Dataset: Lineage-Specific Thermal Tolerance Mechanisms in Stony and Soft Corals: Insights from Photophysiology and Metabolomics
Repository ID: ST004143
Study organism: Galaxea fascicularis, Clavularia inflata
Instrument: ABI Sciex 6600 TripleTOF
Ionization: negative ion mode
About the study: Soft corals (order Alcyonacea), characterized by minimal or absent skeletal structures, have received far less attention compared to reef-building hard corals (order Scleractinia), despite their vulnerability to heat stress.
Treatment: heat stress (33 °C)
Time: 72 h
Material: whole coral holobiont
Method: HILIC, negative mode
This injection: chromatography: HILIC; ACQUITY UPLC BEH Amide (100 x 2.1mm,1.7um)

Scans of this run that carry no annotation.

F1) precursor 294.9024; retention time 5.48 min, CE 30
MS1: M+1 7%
TALL	59.0140
SHORT	132.9346, 238.8478

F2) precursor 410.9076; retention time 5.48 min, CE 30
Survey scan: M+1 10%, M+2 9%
TALL	59.0139, 156.9935, 214.9267
MEDIUM	117.0067, 156.9876

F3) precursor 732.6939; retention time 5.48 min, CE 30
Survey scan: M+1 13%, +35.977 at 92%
TALL	430.7282, 472.7525, 474.7539, 528.7241, 572.7128, 608.6873
MEDIUM	376.7728, 528.6991, 546.6818, 572.7363, 626.6988

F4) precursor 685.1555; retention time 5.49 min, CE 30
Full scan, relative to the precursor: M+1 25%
TALL	587.1744
MEDIUM	455.1256, 587.2360, 625.1523
SHORT	393.1041

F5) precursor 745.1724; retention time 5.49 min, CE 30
TALL	587.1802
MEDIUM	685.1677

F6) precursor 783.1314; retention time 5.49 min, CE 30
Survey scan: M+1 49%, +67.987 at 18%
TALL	587.1835
MEDIUM	625.1348, 685.1498, 721.5721

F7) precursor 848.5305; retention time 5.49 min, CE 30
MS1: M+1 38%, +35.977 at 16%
TALL	650.6016, 748.6014
MEDIUM	59.0155, 116.9612, 156.9921, 530.7759, 628.7574, 628.7679, 646.7990, 650.5768, 652.5864, 688.6875, 693.5997, 724.5457

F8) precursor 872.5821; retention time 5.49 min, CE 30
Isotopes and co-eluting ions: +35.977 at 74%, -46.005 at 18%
TALL	650.6003, 668.6172, 748.5830
MEDIUM	156.9904, 766.5971, 772.5292, 772.5565, 774.5372

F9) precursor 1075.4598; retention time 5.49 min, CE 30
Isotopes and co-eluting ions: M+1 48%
TALL	1015.4261, 1015.4645
MEDIUM	977.4785, 1015.3900

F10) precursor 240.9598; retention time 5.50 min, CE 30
TALL	59.0153, 98.9977, 142.9880
MEDIUM	140.9301, 184.9164

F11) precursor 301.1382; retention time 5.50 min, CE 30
TALL	59.0137, 238.8623
MEDIUM	98.9491, 123.0912, 157.0351, 163.0898

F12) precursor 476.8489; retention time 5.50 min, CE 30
TALL	182.9179, 280.9047, 280.9288, 376.7726
MEDIUM	320.8303
